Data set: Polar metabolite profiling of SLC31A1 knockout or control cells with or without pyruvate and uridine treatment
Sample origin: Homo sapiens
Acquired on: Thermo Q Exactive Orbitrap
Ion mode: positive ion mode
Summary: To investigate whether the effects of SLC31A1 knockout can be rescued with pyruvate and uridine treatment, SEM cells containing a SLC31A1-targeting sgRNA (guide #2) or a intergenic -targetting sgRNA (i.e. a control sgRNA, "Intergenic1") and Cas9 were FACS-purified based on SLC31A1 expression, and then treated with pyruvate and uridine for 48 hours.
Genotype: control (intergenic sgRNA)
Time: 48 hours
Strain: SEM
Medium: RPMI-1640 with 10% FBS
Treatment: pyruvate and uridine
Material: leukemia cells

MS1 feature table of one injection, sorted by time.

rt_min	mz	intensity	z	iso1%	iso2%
16.32	83.060	2.6e5	-	-	-
16.34	146.092	5.4e4	-	-	-
16.34	352.970	3.1e4	-	-	-
16.42	293.988	2.7e4	-	-	-
16.44	400.886	4.4e4	-	-	-
16.47	128.953	3.6e5	-	-	-
16.47	180.044	1.1e5	-	-	-
16.47	280.983	5.3e4	-	-	-
16.47	256.984	3.5e4	-	-	-
16.47	311.944	3.2e4	-	-	-
16.50	304.899	3.1e4	-	-	-
16.52	335.944	2.7e4	-	-	-
16.55	191.128	1.1e5	-	-	-
16.63	128.953	3.8e5	-	-	-
16.65	346.981	4.1e4	-	-	-
16.68	163.071	1.2e5	-	-	-
16.70	293.004	4.1e4	-	-	-
16.78	274.994	7.7e4	-	-	-
16.78	141.051	3.8e4	-	-	-
16.81	221.017	6.6e4	-	-	-
16.81	440.942	3.7e4	-	-	-
16.86	452.880	6.9e4	-	-	-
16.89	165.106	3.3e4	-	-	-
16.91	144.927	1.7e5	-	-	-
16.99	129.139	2.2e5	-	-	-
17.01	158.165	2.0e5	-	-	-
17.04	142.948	6.0e4	-	-	-
17.04	75.055	5.6e4	-	-	-
17.04	322.909	5.2e4	-	-	-
17.09	218.936	2.8e4	-	-	-
17.12	197.017	9.5e4	-	-	-
17.12	179.060	5.8e4	-	-	-
17.14	351.936	9.7e4	-	-	-
17.14	375.936	8.4e4	1	24	17
17.17	144.927	2.4e5	-	-	-
17.17	159.113	2.8e4	-	-	-
17.20	166.084	3.1e4	-	-	-
17.20	390.876	2.9e4	-	-	-
17.22	239.027	4.7e4	-	-	-
17.25	182.077	1.6e5	-	-	-
17.27	315.969	7.7e4	-	-	-
17.27	122.006	4.1e4	-	-	-
17.27	165.094	3.0e4	-	-	-
17.30	393.946	8.2e4	-	-	-
17.30	198.001	4.8e4	-	-	-
17.30	378.899	4.7e4	-	-	-
17.30	244.932	4.0e4	-	-	-
17.33	161.050	1.5e5	-	-	-
17.33	297.959	8.8e4	-	-	-
17.33	278.902	3.4e4	-	-	-
17.33	298.993	3.1e4	-	-	-
17.35	135.076	8.3e4	-	-	-
17.35	327.007	7.5e4	-	-	-
17.35	119.040	4.7e4	-	-	-
17.35	418.892	4.4e4	-	-	-
17.35	163.033	3.8e4	-	-	-
17.35	375.902	3.2e4	-	-	-
17.38	72.081	1.9e5	-	-	-
17.38	143.040	1.7e5	-	-	-
17.38	273.960	5.2e4	-	-	-
17.38	140.959	3.7e4	-	-	-
17.38	137.050	3.6e4	-	-	-
17.38	158.081	3.2e4	-	-	-
17.38	165.080	2.9e4	-	-	-
17.38	151.087	2.7e4	-	-	-
17.40	167.091	4.1e4	-	-	-
17.43	374.902	1.8e5	-	-	-
17.43	438.840	6.5e4	-	-	-
17.43	344.891	3.4e4	-	-	-
17.46	296.925	1.5e5	-	-	-
17.46	378.873	4.7e4	-	-	-
17.46	422.865	4.4e4	-	-	-
17.46	266.914	4.0e4	-	-	-
17.48	144.927	3.5e5	-	-	-
17.48	186.944	1.8e5	1	14	15
17.48	164.930	9.8e4	-	-	-
17.48	362.897	6.2e4	-	-	-
17.48	202.922	5.4e4	-	-	-
17.48	202.934	5.2e4	-	-	-
17.48	184.920	4.5e4	-	-	-
17.48	400.855	3.8e4	-	-	-
17.48	237.993	3.4e4	-	-	-
17.48	300.897	3.3e4	-	-	-
17.48	203.955	3.1e4	-	-	-
17.48	136.039	3.1e4	-	-	-
17.48	219.983	3.0e4	-	-	-
17.48	161.999	2.9e4	-	-	-
17.51	89.107	1.8e5	-	-	-
17.51	226.936	1.3e5	1	14	-
17.51	290.884	8.4e4	-	-	-
17.51	218.949	7.4e4	-	-	-
17.51	186.912	5.5e4	-	-	-
17.51	268.893	3.3e4	-	-	-
17.51	208.154	3.1e4	-	-	-
17.53	464.842	7.6e4	-	-	-
17.53	358.879	7.4e4	-	-	-
17.53	147.168	5.9e4	-	-	-
17.53	570.807	4.9e4	-	-	-
17.53	396.846	3.8e4	-	-	-
17.53	112.112	3.4e4	-	-	-
17.53	332.900	2.7e4	-	-	-
17.56	163.133	4.8e4	-	-	-
17.56	676.766	3.9e4	-	-	-
17.61	315.174	5.5e4	-	-	-
17.61	393.289	5.0e4	-	-	-
17.61	188.092	4.0e4	-	-	-
17.61	279.093	3.1e4	-	-	-
17.61	415.008	2.9e4	-	-	-
17.66	150.026	4.9e4	-	-	-
17.69	84.962	1.7e5	-	-	-
17.71	140.971	2.8e5	-	-	-
17.71	378.878	1.3e5	-	-	-
17.73	132.065	3.5e5	-	-	-
17.73	70.753	5.2e4	-	-	-
17.76	466.885	2.0e5	-	-	-
17.76	72.758	1.3e5	-	-	-
17.78	659.774	2.7e5	-	-	-
17.78	130.050	1.4e5	-	-	-
17.78	75.200	1.3e5	-	-	-
17.81	292.876	3.1e5	-	-	-
17.81	404.885	2.9e5	-	-	-
17.81	168.938	2.8e5	-	-	-
17.81	823.291	2.4e5	-	-	-
17.81	718.827	1.7e5	-	-	-
17.81	292.907	1.7e5	-	-	-
17.81	315.905	1.2e5	-	-	-
17.83	848.712	3.1e5	-	-	-
17.83	601.846	2.7e5	-	-	-
17.83	526.831	2.6e5	-	-	-
17.83	70.753	1.4e5	-	-	-
17.83	329.004	1.2e5	-	-	-
17.83	73.196	1.1e5	-	-	-
17.83	77.642	1.0e5	-	-	-
17.86	250.949	3.8e5	-	-	-
17.86	102.055	3.3e5	-	-	-
17.86	740.779	3.1e5	-	-	-
17.86	302.904	2.2e5	-	-	-
17.86	812.299	2.1e5	-	-	-
17.86	678.808	1.9e5	-	-	-
17.86	332.868	1.9e5	-	-	-
17.86	72.757	1.7e5	-	-	-
17.86	79.646	1.4e5	-	-	-
17.86	88.978	1.2e5	-	-	-
17.88	499.827	4.0e5	-	-	-
17.88	855.756	3.9e5	-	-	-
17.88	603.818	3.5e5	-	-	-
17.88	625.782	3.4e5	-	-	-
17.88	970.739	3.3e5	-	-	-
17.88	593.805	3.0e5	-	-	-
17.88	340.863	2.7e5	-	-	-
17.88	711.750	2.2e5	-	-	-
17.88	783.771	2.0e5	-	-	-
17.88	70.315	1.8e5	-	-	-
17.88	286.928	1.7e5	-	-	-
17.88	678.776	1.2e5	-	-	-
17.88	740.811	1.0e5	-	-	-
17.91	128.963	3.9e5	-	-	-
17.91	910.717	3.8e5	-	-	-
17.91	656.799	2.9e5	-	-	-
17.91	583.808	2.6e5	-	-	-
17.91	949.259	2.6e5	-	-	-
17.91	274.791	2.1e5	-	-	-
17.91	594.831	2.0e5	-	-	-
17.91	550.870	2.0e5	-	-	-
17.91	85.219	9.7e4	-	-	-
17.93	554.812	3.9e5	-	-	-
17.93	771.776	3.2e5	-	-	-
17.93	113.107	2.8e5	-	-	-
17.93	972.714	2.4e5	-	-	-
17.93	168.952	2.3e5	-	-	-
17.93	994.697	2.3e5	-	-	-
17.93	398.839	2.2e5	-	-	-
17.93	770.305	2.2e5	-	-	-
17.93	104.992	2.2e5	-	-	-
17.93	72.758	2.0e5	-	-	-
17.93	877.739	1.8e5	-	-	-
17.93	226.904	1.5e5	-	-	-
17.93	252.921	1.5e5	-	-	-
17.93	169.004	1.5e5	-	-	-
17.93	77.642	1.4e5	-	-	-
17.93	86.974	1.1e5	-	-	-
17.95	422.884	3.8e5	-	-	-
17.95	897.751	3.8e5	-	-	-
17.95	398.883	3.7e5	-	-	-
17.95	128.938	3.6e5	-	-	-
17.95	487.867	3.4e5	-	-	-
17.95	465.884	3.3e5	-	-	-
17.95	297.920	3.2e5	-	-	-
17.95	413.265	2.9e5	-	-	-
17.95	870.693	2.8e5	-	-	-
17.95	466.840	2.7e5	-	-	-
17.95	888.732	2.6e5	-	-	-
17.95	896.279	2.5e5	-	-	-
17.95	781.296	2.3e5	-	-	-
17.95	539.847	2.3e5	-	-	-
17.95	976.659	2.2e5	-	-	-
17.95	488.868	2.1e5	-	-	-
17.95	750.294	2.0e5	2	81	-
17.95	532.833	2.0e5	-	-	-
17.95	234.819	2.0e5	-	-	-
